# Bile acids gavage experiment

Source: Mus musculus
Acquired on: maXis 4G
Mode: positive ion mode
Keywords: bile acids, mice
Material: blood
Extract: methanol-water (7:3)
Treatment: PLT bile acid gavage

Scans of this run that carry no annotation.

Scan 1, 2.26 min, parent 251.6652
235.9500:15%
234.9516:100%
230.1073:4%
227.1047:4%
225.1748:4%
221.1123:4%
220.9003:5%
219.0147:6%
216.9894:5%
216.9427:9%
216.9227:5%
211.9294:3%
198.9621:4%
198.9328:8%
192.0179:4%
185.1235:3%
184.9685:9%
163.9148:6%
156.9758:4%
155.9979:3%
148.9168:4%
120.0887:5%
110.0765:3%
92.0618:3%

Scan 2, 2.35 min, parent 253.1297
236.9526:5%
235.9513:10%
234.9506:100%
229.9571:7%
218.9434:5%
204.9472:6%
204.8950:7%
200.9189:7%
198.9294:14%
191.0410:5%
174.9820:9%
159.0025:6%
144.0819:8%
120.9513:7%
112.0515:6%
111.0531:5%
93.0518:7%

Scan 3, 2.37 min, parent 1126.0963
969.1105:5%
945.0341:4%
944.0059:3%
923.0148:7%
922.0166:17%
864.8973:3%
618.9760:3%
228.0835:5%
206.0995:4%
205.0992:100%
203.1140:4%
188.0718:66%
146.0661:4%

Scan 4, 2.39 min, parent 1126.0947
948.4771:7%
937.8848:4%
922.0198:10%
859.8818:5%
849.8467:5%
787.4019:5%
773.5005:4%
768.4202:4%
759.4379:6%
620.6944:5%
267.1326:4%
249.0613:10%
227.0865:5%
206.0993:15%
205.0970:100%
203.0581:16%
189.0822:9%
188.0715:64%
171.0639:4%
146.0606:4%
135.0075:5%

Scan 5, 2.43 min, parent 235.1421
232.1340:5%
225.1068:4%
216.9409:9%
213.1610:4%
205.0479:4%
204.9461:7%
203.9322:4%
198.9302:8%
183.1174:5%
180.9223:7%
175.1251:5%
175.0249:4%
174.9878:8%
173.9333:5%
168.9265:5%
162.0637:4%
157.0790:5%
156.0781:24%
152.9637:4%
152.0833:6%
150.9666:4%
150.0690:4%
134.9789:8%
132.0296:4%
128.0067:4%
120.0871:6%
119.0588:4%
112.0918:4%
111.0587:9%
110.0754:100%
103.0595:4%
102.0589:4%
95.0679:5%
86.1008:6%
84.0848:4%
83.0665:5%

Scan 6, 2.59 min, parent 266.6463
230.1337:11%
229.0533:7%
216.1351:7%
204.1341:42%
199.0869:18%
196.1068:6%
188.0912:6%
187.0904:29%
186.1261:10%
185.1099:9%
183.1520:9%
175.1239:9%
171.1006:8%
171.0647:7%
170.0620:59%
169.0806:14%
167.0235:6%
160.0962:15%
159.0934:100%
158.0878:17%
158.0618:9%
156.0841:11%
149.0138:6%
147.1184:14%
136.0636:6%
132.0833:90%
130.0889:27%
130.0682:40%
129.1044:53%
112.0827:9%
110.0757:16%
104.0533:7%
99.0606:15%
85.0860:10%
84.0871:42%
83.0646:7%

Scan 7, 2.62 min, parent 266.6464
237.1399:6%
234.9500:10%
230.1295:9%
224.0587:10%
216.9727:8%
204.1384:20%
192.0839:7%
190.0422:7%
188.0860:9%
187.0825:13%
181.1057:7%
173.0937:11%
171.0910:7%
171.0610:11%
170.0625:30%
167.0266:9%
160.0786:9%
159.0941:100%
158.0828:13%
158.0577:15%
151.1252:7%
147.1144:20%
142.0660:15%
141.1010:10%
138.0787:7%
132.0824:37%
131.0723:9%
130.0909:27%
130.0673:43%
129.1050:44%
121.0785:8%
120.0832:7%
112.0827:6%
110.1033:7%
99.0649:15%
84.0854:17%

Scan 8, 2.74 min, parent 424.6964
380.1796:4%
373.1245:5%
368.8712:5%
360.2510:4%
343.2048:23%
331.2188:7%
330.1472:6%
326.1729:7%
325.8596:6%
322.0745:5%
313.1191:5%
311.1097:6%
288.9185:5%
275.1241:4%
272.1737:8%
255.1416:15%
249.1562:5%
248.1545:12%
248.0924:5%
230.1501:7%
227.0633:5%
219.1136:7%
203.1535:5%
199.0715:6%
191.1171:25%
186.0886:5%
175.1169:6%
147.1154:7%
129.1038:20%
123.1211:5%
121.0869:16%
120.0838:100%
110.0786:9%
102.0591:11%
91.0596:5%
84.0882:5%

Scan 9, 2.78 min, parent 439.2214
432.1945:5%
424.1416:16%
396.1504:27%
379.1431:14%
378.1385:12%
356.1423:34%
354.1670:9%
352.1967:12%
334.1844:10%
295.1028:7%
268.1059:5%
267.1093:32%
259.0897:5%
253.1373:5%
249.0953:12%
239.1155:13%
235.1215:5%
228.1074:6%
227.0971:17%
221.1022:23%
216.1412:10%
215.1396:100%
203.1017:5%
199.1066:12%
171.1126:17%
169.1316:8%
162.1009:6%
159.1160:5%
156.0800:10%
143.1197:44%
141.1024:5%
136.0795:5%
111.0808:5%
110.0753:41%
102.0597:5%
84.0864:6%

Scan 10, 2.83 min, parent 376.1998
359.1850:7%
349.2100:11%
331.2026:6%
282.1451:14%
249.1641:11%
248.1616:39%
245.1282:10%
244.1614:7%
235.1183:6%
230.1487:9%
226.1545:8%
226.1211:6%
217.1331:8%
208.1099:7%
207.1145:31%
199.1076:8%
197.1251:7%
181.0991:17%
175.1167:6%
172.1223:8%
171.1164:21%
167.1208:6%
162.0940:7%
159.0787:11%
147.1151:23%
141.0676:7%
136.0816:7%
130.0890:16%
129.1061:19%
121.0865:13%
120.0839:100%
116.0727:9%
110.0766:10%
103.0589:9%
86.1019:12%
84.0865:7%

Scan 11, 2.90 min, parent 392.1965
364.1506:7%
307.1661:8%
287.1357:7%
282.1151:14%
271.1486:10%
256.1637:9%
244.1092:9%
225.0990:13%
216.1074:11%
209.1390:10%
201.0891:8%
200.1091:7%
198.1108:7%
195.0861:22%
189.0898:8%
187.1087:39%
187.0877:12%
185.0892:9%
184.0726:11%
165.1056:10%
156.0780:10%
147.1121:9%
144.0714:7%
136.0779:20%
130.0900:16%
129.1078:17%
127.0908:7%
120.0848:100%
110.0755:32%
104.0567:11%
103.0574:8%
102.0597:8%
101.0789:10%
91.0607:9%
84.0854:14%
84.0484:14%

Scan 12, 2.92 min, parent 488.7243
460.2449:4%
459.2364:4%
458.2334:12%
454.1272:3%
446.8553:3%
385.1325:3%
359.1174:3%
347.1698:5%
344.2050:7%
343.2073:47%
326.1803:3%
319.1700:6%
302.1454:5%
288.0782:4%
277.1337:7%
276.1340:36%
272.1711:12%
256.1424:6%
255.1453:15%
248.1382:3%
244.1298:4%
231.1113:9%
219.1142:10%
215.1392:7%
205.0996:11%
192.1204:3%
191.1178:13%
187.1472:4%
186.0867:3%
183.1471:4%
177.1051:17%
175.1178:10%
129.0690:5%
121.0871:11%
120.0841:100%
101.0773:4%

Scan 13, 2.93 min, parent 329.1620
284.0951:5%
283.1444:8%
277.1212:7%
276.1554:6%
269.0057:5%
263.9070:10%
259.1486:10%
258.1440:15%
255.1251:6%
249.1200:7%
240.1305:10%
230.1641:5%
222.1298:6%
212.1033:7%
211.1110:7%
207.1131:12%
201.0167:7%
195.1159:5%
191.9462:5%
156.0791:7%
147.1147:16%
147.0479:9%
141.1041:9%
138.0588:6%
137.0813:14%
136.0780:100%
131.0576:5%
130.1092:6%
130.0893:10%
129.1064:30%
120.0847:44%
110.0735:8%
103.0604:11%
102.0640:5%
86.1019:5%
84.0856:22%

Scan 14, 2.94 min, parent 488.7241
487.1842:8%
470.7122:8%
458.2309:10%
449.9228:7%
446.8606:15%
430.8431:8%
371.1895:10%
344.2147:9%
343.2091:46%
325.2297:9%
312.8790:8%
276.1292:32%
255.1440:28%
240.1170:10%
240.0932:8%
231.1160:9%
229.1708:7%
229.1135:9%
216.0972:8%
213.1268:10%
212.1331:9%
205.0994:17%
201.1221:13%
199.1248:7%
191.1115:12%
187.1491:9%
187.1128:18%
187.0693:9%
183.1127:9%
177.1052:50%
175.1217:9%
155.0862:7%
129.1046:13%
121.0893:7%
120.0839:100%
102.0640:8%

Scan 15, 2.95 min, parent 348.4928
298.1407:8%
284.1218:10%
275.1224:9%
267.1119:21%
252.1089:8%
249.1025:7%
243.0825:8%
235.1313:12%
234.1411:29%
234.0952:12%
226.1574:11%
219.0972:9%
215.1384:11%
210.0987:7%
207.1130:8%
203.1287:8%
201.1194:11%
197.1120:9%
193.1020:12%
179.0962:8%
173.1238:10%
170.0609:21%
169.1364:10%
159.0936:38%
156.0781:21%
136.0780:61%
131.0703:14%
130.0912:11%
130.0664:17%
129.1046:20%
120.0820:10%
110.0757:100%
107.0499:8%
86.1016:15%
84.0876:24%
83.0675:9%

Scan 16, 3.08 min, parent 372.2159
355.8916:13%
354.8719:11%
354.1613:7%
351.1569:6%
272.1666:9%
270.9156:9%
269.1600:27%
260.9160:7%
257.0561:7%
244.1653:9%
237.0676:6%
235.1122:6%
229.1648:6%
227.1085:8%
221.1305:16%
201.1203:8%
198.1307:7%
197.1338:11%
197.1055:7%
193.0118:7%
186.1282:7%
176.1085:15%
173.1295:18%
169.0984:7%
159.0749:10%
158.0960:11%
157.0755:13%
156.0786:100%
132.1087:8%
131.0843:21%
129.1064:31%
120.0831:16%
111.0760:11%
110.0755:30%
96.0486:7%
86.1005:7%

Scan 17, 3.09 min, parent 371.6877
368.9089:3%
354.8843:9%
316.1480:7%
298.1372:8%
269.1597:14%
251.1431:3%
229.1522:4%
227.1090:3%
226.1544:3%
225.1901:3%
201.1224:12%
185.1286:10%
183.1147:7%
178.1391:5%
176.1099:4%
175.1181:4%
173.1272:9%
169.1017:3%
166.0551:5%
159.0786:12%
157.1392:18%
156.0786:100%
156.0434:3%
143.1208:3%
136.0762:4%
132.0919:4%
131.0864:40%
129.1053:18%
120.0843:14%
111.0795:6%
110.0745:52%
95.0689:4%
87.0592:6%
86.1007:15%
86.0816:3%
83.0520:3%

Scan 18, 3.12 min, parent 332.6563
331.0122:5%
308.8649:5%
275.0642:5%
272.9292:5%
272.0459:5%
254.1304:5%
253.8694:5%
253.1288:23%
237.1231:13%
235.1025:9%
233.1519:11%
227.0959:9%
225.1023:13%
220.1002:5%
205.0950:9%
201.1253:6%
192.1036:10%
188.0709:100%
187.1476:10%
184.1540:5%
176.1053:9%
174.0952:12%
159.0904:11%
156.0783:34%
148.1052:7%
146.0632:28%
144.0816:5%
138.0587:9%
136.0775:29%
132.0831:5%
130.0639:6%
129.1091:8%
120.0818:9%
111.0627:5%
110.0728:27%
84.0891:6%

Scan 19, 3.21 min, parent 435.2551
431.2544:18%
414.2406:7%
396.1956:7%
340.1883:12%
329.1867:6%
319.1764:15%
318.1776:66%
301.1487:15%
283.1413:9%
263.1421:8%
247.1101:8%
227.1031:67%
222.1079:6%
219.0902:10%
216.1395:7%
215.1401:12%
213.1588:21%
209.0978:6%
204.1369:29%
200.1151:8%
199.1068:53%
187.1523:9%
187.0758:8%
186.1684:11%
186.1257:9%
185.1658:100%
183.1497:6%
175.1198:9%
173.1286:6%
156.0874:6%
155.0827:22%
147.1145:14%
129.1065:18%
127.0946:6%
110.0753:8%
86.1016:31%

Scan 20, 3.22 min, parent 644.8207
643.2961:11%
642.2926:13%
641.4389:11%
628.3007:19%
602.3232:21%
580.2142:9%
563.1891:10%
543.6083:9%
529.2156:34%
512.1993:10%
501.2343:8%
461.0247:8%
430.1497:12%
417.2738:10%
416.2542:16%
400.1818:23%
398.2722:9%
386.9431:8%
383.1526:19%
343.2317:8%
301.1088:11%
285.1498:43%
273.1719:9%
272.1716:9%
244.1708:16%
232.1357:19%
217.1264:8%
214.1180:100%
197.0965:10%
188.1054:8%
187.1254:12%
186.1257:32%
180.1238:8%
177.0874:8%
169.0959:8%
127.0528:8%

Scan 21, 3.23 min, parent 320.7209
314.9187:6%
296.9186:4%
268.0636:6%
266.9565:4%
246.1765:4%
245.1721:14%
244.1644:100%
236.1019:4%
227.1543:6%
226.1549:25%
215.1346:4%
213.1599:4%
200.1363:4%
199.1926:4%
186.1679:9%
185.1613:7%
185.1444:5%
183.1565:7%
171.1141:6%
166.0876:4%
159.0963:4%
156.0908:4%
148.1125:5%
147.1155:69%
147.0714:4%
146.0957:5%
144.1254:8%
143.1208:66%
130.0888:28%
129.1038:42%
112.0911:6%
104.9914:4%
101.1140:6%
99.0965:7%
86.1028:13%
84.0867:15%

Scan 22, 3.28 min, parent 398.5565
387.2708:21%
385.1850:13%
369.1570:13%
368.1575:29%
310.2082:14%
306.1164:8%
295.1052:14%
274.1863:22%
267.1064:11%
257.1617:19%
253.1578:10%
240.1156:28%
239.1134:100%
222.0884:19%
221.1045:11%
215.1452:11%
213.1591:9%
211.1447:35%
195.0891:31%
185.1660:16%
185.0971:11%
183.1499:42%
175.1204:52%
167.0967:20%
166.0620:24%
159.0943:10%
158.0952:18%
152.1091:21%
148.0911:8%
142.0992:13%
136.0772:10%
120.0816:10%
110.0767:16%
101.0761:9%
86.1017:17%
84.0515:13%

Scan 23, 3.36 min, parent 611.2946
609.2474:6%
608.1971:4%
582.5489:4%
572.2464:3%
538.0686:4%
533.2466:5%
516.7224:4%
494.2357:6%
489.2210:4%
482.2050:4%
473.2234:4%
470.9124:4%
403.2433:5%
357.2101:7%
340.1532:4%
295.1207:4%
276.1320:5%
272.1801:4%
257.1246:7%
256.1754:3%
245.1325:16%
244.1289:100%
244.0888:4%
240.1685:4%
229.1430:4%
227.0938:5%
226.1219:3%
216.1026:5%
201.1252:9%
189.0731:6%
187.0993:8%
186.1254:5%
173.1310:5%
159.0990:4%
155.0837:3%
154.0628:4%

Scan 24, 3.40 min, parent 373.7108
354.8888:23%
345.1868:11%
272.1679:9%
258.1459:9%
243.1352:18%
226.1180:10%
216.1343:13%
215.1399:8%
214.1537:9%
213.0931:8%
204.1339:48%
198.0829:7%
197.1316:12%
197.1068:7%
187.1171:14%
187.0908:13%
186.1214:14%
170.0660:14%
169.0982:9%
166.0651:8%
164.1249:8%
160.0976:11%
159.0934:100%
147.1190:9%
141.1025:28%
136.0777:12%
132.0828:19%
131.1221:12%
130.0886:7%
130.0683:27%
129.1057:20%
120.0867:8%
116.0748:13%
111.0952:8%
86.1012:17%
84.0867:10%

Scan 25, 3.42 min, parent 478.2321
432.2221:8%
415.1573:14%
391.1958:9%
373.1718:11%
362.2345:11%
355.1546:11%
344.1266:14%
341.1797:9%
247.0739:7%
244.1273:12%
243.1379:10%
240.1344:25%
235.1006:7%
234.1410:27%
226.1156:33%
216.1331:10%
215.1390:41%
213.0861:34%
209.0935:13%
201.0854:23%
197.1280:16%
191.0813:7%
187.1096:19%
184.1073:12%
175.1203:9%
173.0956:10%
147.1146:28%
130.0577:8%
129.1046:100%
129.0675:9%
120.0832:11%
111.0958:9%
104.0565:26%
101.1113:7%
86.0995:12%
84.0862:19%

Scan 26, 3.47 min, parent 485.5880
459.1809:9%
456.2268:10%
357.2495:36%
311.1722:9%
260.2000:15%
258.1406:12%
242.1465:9%
240.1340:9%
230.0838:9%
227.1112:11%
219.0731:9%
215.1056:11%
211.1394:14%
209.0969:15%
203.1230:100%
202.0868:10%
186.0975:10%
185.1675:9%
183.1456:27%
182.0833:10%
169.0996:10%
159.0947:15%
158.1005:42%
156.0829:9%
155.1222:9%
147.1147:25%
130.0912:29%
130.0656:13%
129.1052:45%
120.0858:14%
116.0744:12%
115.0960:10%
104.0565:50%
101.0774:16%
86.1034:21%
84.0833:18%

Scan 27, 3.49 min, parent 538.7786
480.4933:13%
475.3183:12%
470.2355:8%
446.8590:13%
429.8490:10%
384.2172:8%
315.1662:8%
260.1950:14%
245.1287:8%
244.1236:9%
243.1379:20%
240.1309:16%
230.1149:11%
227.1173:7%
226.1569:9%
226.1182:17%
215.1397:16%
213.1591:27%
213.0812:10%
209.0916:11%
201.0885:11%
197.1286:15%
187.1124:15%
185.1626:11%
185.0923:9%
184.1081:8%
147.1163:38%
130.0902:9%
129.1045:100%
120.0868:9%
110.0743:14%
104.0574:28%
102.0602:19%
86.1014:21%
84.0857:18%
84.0506:10%

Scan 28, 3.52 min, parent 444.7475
417.2254:8%
416.2263:8%
403.1838:7%
391.2173:10%
390.2128:47%
376.6567:6%
345.1927:6%
341.6719:6%
292.1293:7%
258.1452:17%
245.1272:6%
245.0997:7%
244.1258:11%
242.1458:6%
229.1579:11%
226.1207:22%
204.1336:83%
199.1963:6%
199.1379:7%
197.1263:11%
187.1100:16%
186.1284:16%
171.1143:13%
170.0594:9%
159.0934:100%
147.1148:23%
143.1216:22%
143.0840:51%
136.0782:10%
130.0747:7%
129.1063:13%
115.0904:22%
114.0990:8%
111.0954:10%
98.0649:7%
86.1045:11%

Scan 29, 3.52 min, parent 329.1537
303.1539:5%
295.1252:6%
290.9489:5%
285.1339:6%
284.0903:5%
257.1326:7%
255.1461:5%
246.0516:5%
243.1066:17%
236.0806:5%
235.1227:7%
235.0878:5%
232.9964:5%
225.1044:8%
220.8847:5%
195.0932:8%
193.1069:6%
185.0599:5%
182.9299:7%
162.1041:6%
156.0779:47%
130.0736:6%
121.0877:12%
120.0859:54%
119.0664:5%
116.0725:5%
111.0769:9%
110.0744:100%
103.0597:37%
95.0632:12%
93.0757:13%
91.0570:9%
86.1010:10%
84.0537:7%

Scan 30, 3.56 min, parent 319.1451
319.1429:7%
314.9193:8%
313.1049:8%
311.1364:6%
310.1519:10%
308.1253:7%
305.0968:8%
303.1225:6%
294.1180:7%
278.8850:7%
261.1206:6%
261.0802:12%
249.0223:6%
244.1246:7%
242.0804:7%
228.0950:7%
217.0825:7%
212.0971:7%
205.0924:12%
194.1012:6%
193.1379:6%
191.0766:6%
189.0673:6%
188.0718:100%
187.1146:6%
159.0918:33%
158.0900:10%
150.0788:6%
146.0612:15%
144.0837:11%
143.1195:9%
138.0710:7%
131.0023:6%
130.1056:6%
130.0690:6%
86.1019:8%

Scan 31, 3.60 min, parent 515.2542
448.2612:5%
447.2635:8%
446.2589:33%
428.2502:4%
359.1811:5%
328.2138:5%
307.1500:7%
300.1550:5%
298.0917:4%
288.1347:11%
282.1467:6%
279.1186:23%
271.1419:10%
253.1230:6%
252.1221:15%
251.1206:100%
248.1596:8%
226.1474:5%
219.1197:9%
217.1125:6%
213.1232:5%
206.1011:23%
203.1160:5%
199.1086:5%
191.1192:11%
187.1043:4%
186.1382:4%
183.1533:4%
181.0960:5%
171.1154:10%
147.1163:10%
143.1199:7%
130.0941:5%
129.1053:6%
120.0834:14%
104.0558:21%

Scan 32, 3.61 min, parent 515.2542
447.2609:17%
447.1982:7%
446.2608:47%
442.2821:6%
429.2501:13%
349.2063:12%
306.1417:6%
288.1363:14%
282.1485:10%
280.1211:12%
279.1143:33%
254.1480:7%
252.1195:17%
251.1204:100%
248.1583:10%
244.1664:6%
230.1498:8%
219.1089:7%
207.1076:12%
206.1003:54%
199.1793:7%
199.1062:6%
191.1188:16%
185.0923:7%
183.1532:8%
183.1108:7%
181.0981:10%
177.0945:6%
169.1341:6%
143.1227:18%
132.0820:8%
129.1051:21%
120.0820:36%
110.0773:6%
104.0572:30%
86.0995:8%

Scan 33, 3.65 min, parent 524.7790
481.1801:6%
425.7151:12%
424.4739:6%
404.2189:25%
385.1874:11%
362.2024:16%
358.1777:7%
344.6812:13%
344.1831:17%
325.1787:6%
303.1743:13%
299.1396:9%
261.1223:10%
256.1440:11%
234.1257:6%
233.1288:6%
229.1565:6%
218.1348:6%
215.1392:7%
200.1476:10%
199.1433:100%
198.0922:6%
187.1110:6%
186.0853:6%
173.1282:6%
172.1554:8%
171.1502:87%
169.0955:6%
166.1487:7%
159.0932:8%
147.1114:6%
147.0421:10%
136.0775:92%
129.1068:7%
120.0840:13%
85.0877:7%

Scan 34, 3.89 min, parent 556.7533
500.2238:4%
499.2333:4%
497.2043:4%
462.9229:4%
424.2423:4%
401.1581:4%
400.1509:6%
388.8910:5%
382.1937:8%
285.1319:8%
270.1872:5%
266.1205:4%
265.1171:27%
257.1402:4%
247.1122:6%
239.1340:9%
238.1270:27%
238.0973:4%
237.1212:100%
235.1181:18%
221.1383:5%
213.1573:6%
213.0876:4%
201.1230:9%
193.1032:5%
192.1039:8%
185.1675:4%
176.1067:6%
173.0936:4%
136.0794:12%
135.0713:4%
130.0550:6%
120.0832:13%
110.0740:14%
101.0734:4%
86.1014:7%

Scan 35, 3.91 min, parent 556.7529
545.1919:8%
497.2126:23%
453.8558:7%
447.2458:7%
400.1556:9%
382.1773:10%
353.1840:7%
296.1158:7%
285.1101:8%
284.1465:7%
274.1352:7%
270.1344:7%
265.1197:37%
265.0860:9%
257.1303:9%
238.1238:12%
237.1225:100%
235.1206:19%
228.1314:7%
227.1798:8%
221.0945:9%
217.1345:8%
216.1378:7%
186.1212:9%
173.0977:13%
159.0889:10%
137.0780:9%
136.0807:8%
132.1010:8%
129.1074:11%
120.0858:16%
116.0832:8%
110.0753:11%
104.0717:7%
101.0733:11%
86.1026:9%

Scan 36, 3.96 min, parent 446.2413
390.2126:40%
373.1845:13%
350.2172:19%
345.1916:7%
327.1834:9%
272.1747:8%
258.1406:8%
251.1480:11%
242.1117:8%
240.1337:9%
238.1355:7%
237.1344:77%
223.1572:16%
221.1087:7%
220.1066:27%
209.1420:19%
205.1371:10%
204.1358:55%
187.1042:8%
186.1250:12%
171.1140:11%
170.0617:20%
166.0626:40%
164.1194:9%
160.0983:9%
159.0944:100%
147.1151:22%
141.1047:10%
138.0712:10%
132.0843:17%
130.0911:10%
130.0705:17%
129.1054:32%
110.0756:24%
86.1016:14%
84.0860:26%

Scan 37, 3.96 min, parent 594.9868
594.9924:7%
572.2644:6%
566.2758:12%
560.3248:10%
554.2283:11%
530.2494:6%
518.7719:6%
468.7625:7%
456.8724:7%
451.2704:13%
417.1617:9%
391.2393:7%
390.2082:21%
386.2077:7%
383.1982:6%
350.2203:31%
288.1180:9%
251.1519:20%
237.1340:100%
230.1520:6%
229.1517:9%
220.1078:32%
209.1380:23%
204.1366:47%
186.1266:11%
173.0963:8%
167.0680:6%
166.0627:45%
160.0966:8%
159.0927:10%
147.1155:23%
130.1062:8%
129.1055:43%
110.0749:25%
101.1106:7%
84.0852:8%

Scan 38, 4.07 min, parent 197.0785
194.9907:10%
192.9863:6%
188.9750:7%
186.9299:5%
176.9764:9%
175.9731:5%
174.9750:100%
170.9680:6%
156.9617:19%
140.9574:5%
138.9599:13%
122.9515:5%
120.9480:5%
97.0011:6%
84.9653:5%
83.0182:6%
78.9911:11%

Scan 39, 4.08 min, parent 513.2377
497.2196:5%
493.7393:6%
438.7185:7%
424.4861:5%
404.9303:5%
404.4755:6%
400.1567:13%
385.1985:5%
382.1880:14%
371.2487:5%
364.1864:5%
338.1711:8%
289.1109:5%
286.1432:5%
285.1266:17%
265.1117:21%
263.0970:5%
256.1171:5%
253.0954:5%
247.1083:14%
238.1262:14%
237.1216:100%
236.1220:6%
235.1165:14%
217.1343:6%
211.1493:8%
192.1047:11%
185.1362:6%
145.0247:7%
136.0810:16%
120.0832:12%
110.0766:11%
105.0709:5%
104.0569:6%
101.0812:10%
86.1016:6%

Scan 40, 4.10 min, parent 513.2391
504.2156:9%
490.8285:5%
441.1496:5%
438.7038:5%
400.1418:6%
383.1639:8%
382.1817:10%
358.0400:5%
298.2062:5%
285.1355:7%
265.1160:11%
260.1243:5%
258.1406:7%
257.1488:8%
238.1254:10%
237.1232:100%
237.0949:9%
235.1195:11%
229.1562:6%
215.1170:5%
207.1293:5%
202.0858:5%
197.1303:5%
193.1041:6%
189.1339:5%
175.0914:5%
159.0953:8%
155.0850:5%
148.0579:5%
137.0844:6%
136.0849:8%
130.0642:8%
126.0251:6%
120.0907:8%
110.0762:8%
86.1011:5%
